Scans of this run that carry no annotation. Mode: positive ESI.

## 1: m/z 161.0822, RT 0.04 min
- 161.0823 1000
- 120.0556 872
- 93.0448 594
- 96.0444 261
- 121.0635 261
- 119.0604 210
- 95.0604 196
- 134.0712 178
- 111.0554 105
- 79.0292 100
- 92.0493 77
- 108.0556 64
- 107.0603 52
- 136.0506 44
- 105.0448 38
- 144.0560 33
- 94.0400 33
- 78.0339 27
- 94.0526 22

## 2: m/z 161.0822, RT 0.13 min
- 161.0823 1000
- 120.0556 814
- 93.0447 593
- 121.0634 260
- 96.0444 237
- 119.0604 215
- 134.0712 197
- 95.0603 172
- 79.0292 127
- 92.0495 91
- 111.0553 89
- 108.0558 64
- 136.0507 51
- 107.0604 50
- 144.0548 35
- 146.0587 31
- 80.0496 30
- 105.0447 29
- 94.0400 28
- 110.0598 27
- 94.0524 21
- 79.0418 19

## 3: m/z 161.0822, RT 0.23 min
- 161.0824 1000
- 120.0557 930
- 93.0448 594
- 96.0443 257
- 121.0635 223
- 119.0603 196
- 134.0713 190
- 95.0604 180
- 92.0495 120
- 79.0292 98
- 111.0552 97
- 107.0606 76
- 108.0557 74
- 136.0506 42
- 105.0447 42
- 94.0527 35
- 94.0400 34
- 146.0590 29
- 80.0498 26
- 144.0559 26
- 81.0448 26
- 110.0602 25

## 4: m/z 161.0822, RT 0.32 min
- 161.0823 1000
- 120.0556 898
- 93.0448 573
- 121.0635 251
- 96.0443 237
- 119.0604 199
- 95.0604 176
- 134.0712 163
- 92.0495 108
- 79.0292 105
- 111.0554 89
- 108.0556 62
- 107.0605 55
- 94.0401 37
- 105.0447 37
- 136.0501 36
- 94.0526 36
- 80.0496 28
- 81.0448 25
- 144.0555 25
- 78.0339 24
- 146.0585 21

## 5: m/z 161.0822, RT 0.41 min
- 161.0822 1000
- 120.0556 869
- 93.0447 599
- 121.0634 271
- 119.0603 220
- 96.0443 217
- 134.0712 181
- 95.0603 163
- 79.0291 101
- 92.0494 97
- 111.0552 91
- 108.0555 70
- 107.0602 61
- 136.0507 43
- 105.0447 39
- 94.0400 37
- 94.0525 32
- 110.0599 30
- 80.0496 23
- 144.0554 23
- 78.0340 21
- 81.0448 21

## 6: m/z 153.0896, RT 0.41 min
- 110.0713 1000
- 126.0424 108
- 111.0794 79
- 94.0525 42
- 153.0897 40
- 83.0606 22

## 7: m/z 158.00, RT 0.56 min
- 125.0025 1000
- 106.9919 489
- 97.0076 430
- 78.9971 103
- 130.0164 50
- 102.0219 28
- 84.9598 24
- 158.0026 24

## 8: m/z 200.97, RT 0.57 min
- 190.9887 1000
- 84.9598 602
- 200.9729 262
- 162.9938 244
- 134.9988 231
- 102.9703 107
- 172.9780 107
- 153.0094 101
- 190.9532 58
- 134.9634 42
- 120.9808 40
- 162.9584 33
- 116.9882 33
- 86.9558 29
- 144.9830 27
- 152.9743 25
- 180.9685 23

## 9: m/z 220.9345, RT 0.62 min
- 197.9917 1000
- 179.9811 946
- 100.0244 416
- 80.9479 223
- 82.9448 78
- 192.9490 55
- 165.0911 53
- 161.0960 44
- 125.0296 39
- 102.1063 38

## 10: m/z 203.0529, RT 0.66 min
- 100.0243 1000
- 179.9812 849
- 203.0526 835
- 197.9917 835
- 118.0349 284
- 82.0139 239
- 84.0444 68
- 82.9449 63
- 144.0655 48
- 141.0655 27
- 99.0440 27
- 86.0964 26
- 97.0074 24
- 171.0631 24
- 80.9480 23
- 100.0756 22

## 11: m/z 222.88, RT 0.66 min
- 164.9206 1000
- 205.0975 53
- 123.0803 52
- 101.0597 28

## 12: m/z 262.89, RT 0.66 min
- 164.9205 1000
- 142.9386 418
- 245.1285 46
- 113.0597 30
- 245.0932 23

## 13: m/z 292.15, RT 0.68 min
- 274.1440 1000
- 246.1491 386
- 96.0806 385
- 275.1401 370
- 192.1384 343
- 248.1263 205
- 274.1075 194
- 232.1348 140
- 248.1657 138

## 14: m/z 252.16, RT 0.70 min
- 252.1594 1000
- 234.1129 255
- 234.1475 35
- 192.1017 21
- 234.0751 16
- 206.1167 11
- 164.1435 10
- 216.1385 8
- 146.0940 6
- 216.1034 6
- 216.0847 6
- 194.1182 5
- 160.1107 5
- 192.1381 5

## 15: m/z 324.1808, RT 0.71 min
- 324.1805 1000
- 113.0593 8
- 306.1387 8
- 264.1244 7
- 307.1304 7
- 279.1336 7
- 306.1747 6
- 160.0965 6
- 306.1000 6
- 292.1349 6
- 252.1240 5

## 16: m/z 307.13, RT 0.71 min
- 307.1288 1000
- 289.1176 236
- 113.0598 84
- 245.1279 61
- 229.0966 40
- 164.9203 38
- 201.1021 32
- 289.1535 30
- 219.1126 28
- 271.1064 27
- 289.0820 24
- 261.1234 24
- 263.1375 16
- 142.9385 12
- 263.1805 11
- 217.1340 10
- 243.1136 10
- 85.0284 8
- 182.9888 7
- 201.1398 7
- 116.0698 6
- 161.1330 6

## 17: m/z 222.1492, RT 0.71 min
- 222.1490 1000
- 116.0706 105
- 107.0855 72
- 98.0599 29
- 138.0546 20
- 204.1387 18
- 163.0753 18
- 178.1223 17
- 126.0548 13
- 204.0851 13
- 204.1021 13
- 144.0659 13
- 84.0444 6
- 186.0760 5

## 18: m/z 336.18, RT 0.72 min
- 336.1805 1000
- 318.1346 37
- 318.1742 12
- 319.1292 10
- 232.1352 7
- 292.1595 7
- 208.1324 7
- 301.0832 7
- 160.0960 7
- 257.2333 5
- 173.9633 5

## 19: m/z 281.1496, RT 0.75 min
- 281.1495 1000
- 245.1283 231
- 263.1386 215
- 263.1039 36
- 219.1133 19
- 138.0553 10
- 221.1291 10
- 126.0550 9
- 218.1021 9
- 235.1073 9
- 219.1499 8
- 168.0648 8
- 163.0858 7
- 194.1052 6
- 186.0752 6
- 263.0638 6
- 207.1130 6
- 233.0631 5
- 278.7453 5
- 266.2159 5

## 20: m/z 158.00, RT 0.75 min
- 125.0025 1000
- 106.9919 489
- 97.0076 386
- 78.9972 96
- 84.9598 38
- 158.0029 21

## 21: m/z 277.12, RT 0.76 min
- 277.1185 1000
- 259.1068 134
- 231.1129 99
- 231.0762 58
- 259.1451 27
- 235.1687 26
- 233.1282 25
- 213.1028 22
- 259.0716 20
- 260.1304 20
- 215.1176 18
- 84.9600 14
- 205.1827 14
- 214.9092 13
- 262.0938 13
- 185.8027 12
- 133.0744 11

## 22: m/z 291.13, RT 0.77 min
- 273.1234 1000
- 245.1282 147
- 273.0930 136
- 273.1538 132
- 255.1496 121
- 229.1344 110
- 191.0799 100

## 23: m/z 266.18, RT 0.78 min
- 128.9508 1000
- 248.0912 486
- 146.9613 272
- 242.9284 209
- 138.1278 191
- 180.2055 154
- 236.2633 150
- 230.1006 145
- 162.9919 142
- 97.1142 136
- 240.8671 125

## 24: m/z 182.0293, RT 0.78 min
- 159.0131 1000
- 130.9819 158
- 116.9662 140
- 144.9975 139
- 156.9975 74
- 80.9451 31

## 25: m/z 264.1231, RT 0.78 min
- 264.1230 1000
- 246.1118 143
- 204.0871 45
- 240.9078 41
- 225.1503 27
- 247.0170 26
- 88.0343 25
- 86.0101 23
- 138.8351 23

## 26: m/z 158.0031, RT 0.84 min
- 125.0025 1000
- 106.9919 489
- 97.0076 402
- 78.9971 92
- 158.0031 23

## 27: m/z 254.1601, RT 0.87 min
- 87.0441 1000
- 142.0858 637
- 110.0608 527
- 208.0980 440
- 215.9089 417

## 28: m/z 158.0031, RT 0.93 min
- 125.0025 1000
- 106.9919 490
- 97.0076 403
- 78.9972 97

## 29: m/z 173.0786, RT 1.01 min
- 173.0785 1000
- 150.0143 368
- 122.0192 215
- 128.9508 182
- 149.9405 157
- 146.9614 96
- 132.0036 79
- 131.9302 75
- 105.9348 63
- 123.9454 46
- 90.9032 44
- 149.9606 38
- 88.9687 38
- 99.0033 21
- 113.0596 20
- 97.0283 16
- 107.9504 14
- 113.9637 13
- 99.0444 13
- 125.9613 12
- 148.9774 11
- 149.9802 11

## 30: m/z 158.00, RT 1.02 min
- 125.0025 1000
- 106.9919 489
- 97.0076 421
- 78.9972 95
- 158.0033 23

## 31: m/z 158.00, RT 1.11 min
- 125.0025 1000
- 106.9919 490
- 97.0076 414
- 78.9971 94

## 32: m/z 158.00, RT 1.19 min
- 125.0025 1000
- 106.9919 489
- 97.0076 400
- 78.9972 102
- 158.0029 22

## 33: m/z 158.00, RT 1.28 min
- 125.0025 1000
- 106.9919 489
- 97.0076 419
- 78.9972 105
- 158.0036 22

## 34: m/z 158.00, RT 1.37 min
- 125.0026 1000
- 106.9919 496
- 97.0076 399
- 78.9972 91

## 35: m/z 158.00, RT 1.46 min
- 125.0026 1000
- 106.9920 495
- 97.0077 416
- 78.9972 91
- 158.0029 23

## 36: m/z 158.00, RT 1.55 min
- 125.0025 1000
- 106.9919 496
- 97.0076 414
- 78.9972 97
- 158.0035 24

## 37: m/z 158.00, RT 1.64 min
- 125.0025 1000
- 106.9919 514
- 97.0076 400
- 78.9972 96
- 158.0029 21

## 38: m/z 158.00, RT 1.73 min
- 125.0025 1000
- 106.9919 497
- 97.0076 405
- 78.9972 104

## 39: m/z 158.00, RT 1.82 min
- 125.0025 1000
- 106.9920 490
- 97.0076 390
- 78.9972 103
- 158.0032 25

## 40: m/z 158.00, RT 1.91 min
- 125.0025 1000
- 106.9919 502
- 97.0076 408
- 78.9972 97
- 158.0032 21

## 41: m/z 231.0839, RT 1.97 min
- 231.0841 1000
- 195.1013 19
- 173.0794 18
- 184.1879 17
- 171.8456 15

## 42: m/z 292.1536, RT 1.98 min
- 292.1548 1000
- 274.1443 180
- 96.0807 23

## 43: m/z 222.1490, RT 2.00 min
- 222.1488 1000
- 116.0707 140
- 107.0857 88
- 176.1069 35
- 178.1226 35
- 204.1024 17
- 163.0390 15
- 98.0599 14
- 91.0540 11
- 204.1387 10
- 158.0963 9

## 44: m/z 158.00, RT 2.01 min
- 125.0025 1000
- 106.9919 495
- 97.0076 399
- 78.9972 103
- 158.0035 20

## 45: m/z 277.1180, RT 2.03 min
- 277.1183 1000
- 259.1079 150
- 231.1124 108
- 262.0948 94
- 213.1019 62
- 215.1181 24
- 203.0811 23
- 235.1701 23
- 260.1276 19
- 217.0994 19
- 249.1275 18
- 233.1286 17
- 232.1332 15
- 127.9314 12

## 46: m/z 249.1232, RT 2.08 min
- 249.1234 1000
- 231.1125 353
- 203.1174 49
- 231.0778 25
- 231.1487 18
- 232.1334 17
- 191.0826 13

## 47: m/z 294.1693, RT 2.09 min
- 294.1696 1000
- 276.1601 13
- 277.1157 13
- 234.1472 13
- 265.0260 12

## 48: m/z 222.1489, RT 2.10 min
- 222.1489 1000
- 116.0706 122
- 107.0854 109
- 98.0599 20
- 178.1230 20
- 119.0488 16
- 176.1065 8
- 204.1018 7
- 91.0545 5
- 135.0433 5

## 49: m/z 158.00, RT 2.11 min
- 125.0025 1000
- 106.9919 509
- 97.0076 406
- 78.9972 102
- 158.0035 21

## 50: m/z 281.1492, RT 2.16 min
- 281.1492 1000
- 245.1284 253
- 263.1383 227
- 263.1028 35
- 236.0910 10
- 235.1076 9
- 147.0914 7
- 124.0757 7
- 204.0657 7
- 235.1426 7
- 249.1239 6
- 219.1489 6
- 191.1653 6
- 166.0722 6
- 221.1280 5

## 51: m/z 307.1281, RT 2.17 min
- 307.1291 1000
- 289.1188 279
- 113.0597 113
- 245.1289 45
- 229.0965 32
- 289.1516 30
- 289.0873 27
- 261.1226 27
- 230.1046 21
- 183.2319 21
- 271.1068 20
- 162.9460 18

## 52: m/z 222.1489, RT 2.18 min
- 222.1490 1000
- 116.0706 155
- 107.0855 128
- 98.0600 27
- 178.1226 17
- 91.0540 11
- 204.1024 8
- 176.1070 6

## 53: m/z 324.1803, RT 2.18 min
- 324.1804 1000
- 113.0596 50
- 307.1279 21
- 306.0978 16
- 306.1399 15
- 163.0622 11
- 262.1068 10
- 289.0850 9

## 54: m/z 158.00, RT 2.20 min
- 125.0025 1000
- 106.9919 496
- 97.0076 412
- 78.9972 99
- 158.0031 20

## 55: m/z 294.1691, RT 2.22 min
- 294.1696 1000
- 248.0905 15
- 277.1185 14
- 227.0623 14
- 250.1802 12
- 276.1336 12
- 140.0722 11
- 236.1297 10
- 85.9233 9

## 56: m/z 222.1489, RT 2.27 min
- 222.1489 1000
- 116.0706 153
- 107.0855 90
- 178.1225 23
- 98.0601 17
- 91.0541 16
- 204.1011 15
- 204.1382 14
- 176.1070 14
- 119.0491 8

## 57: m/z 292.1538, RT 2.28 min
- 292.1549 1000
- 274.1447 102
- 96.0807 21
- 256.1319 16
- 119.0861 13

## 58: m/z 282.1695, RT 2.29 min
- 282.1709 1000
- 264.1228 35
- 237.1233 24
- 264.0864 18
- 222.1501 16
- 246.1127 13
- 147.0808 13
- 236.1639 11
- 264.1631 10
- 212.9320 10
- 273.7116 10

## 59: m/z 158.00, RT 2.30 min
- 125.0025 1000
- 106.9919 492
- 97.0076 402
- 78.9972 95

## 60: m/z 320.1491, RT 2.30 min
- 320.1500 1000
- 302.1392 214
- 230.1543 174
- 258.1490 94
- 238.1228 62
- 302.1104 36
- 206.0496 26
- 303.0984 26
- 284.1278 24
- 240.1391 23
- 261.0890 20
- 256.1331 19
- 303.1326 18
- 276.1333 16
- 217.0989 15

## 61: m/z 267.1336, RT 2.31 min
- 267.1341 1000
- 249.1232 315
- 221.1289 51
- 249.0881 44
- 231.1133 36
- 250.1069 32
- 138.0919 29
- 249.1598 24
- 75.0000 20
- 105.0702 19

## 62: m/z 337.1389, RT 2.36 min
- 337.1396 1000
- 319.1282 441
- 301.1173 135
- 275.1396 84
- 291.1330 80
- 320.1149 80
- 319.1652 65
- 319.0919 60
- 99.0440 36
- 277.1177 34
- 273.1198 28
- 302.1026 27
- 232.0958 24
- 291.0977 22
- 273.0775 22
- 184.0632 20
- 84.0527 19
- 81.0395 17

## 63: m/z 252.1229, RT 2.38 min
- 234.1125 1000
- 252.1235 250
- 216.1022 46
- 234.0752 38
- 234.1496 26
- 206.0816 25

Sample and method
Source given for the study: environmental samples
MS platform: Q Exactive
Preparation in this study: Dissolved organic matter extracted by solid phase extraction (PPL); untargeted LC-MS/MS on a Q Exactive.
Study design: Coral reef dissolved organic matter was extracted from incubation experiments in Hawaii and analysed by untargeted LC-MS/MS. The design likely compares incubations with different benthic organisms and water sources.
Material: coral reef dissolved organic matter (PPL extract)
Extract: solid phase extraction PPL
Setting: coral reef incubation experiment
Title: Coral reef DOM - REACTOME Hawaii 2017
MassIVE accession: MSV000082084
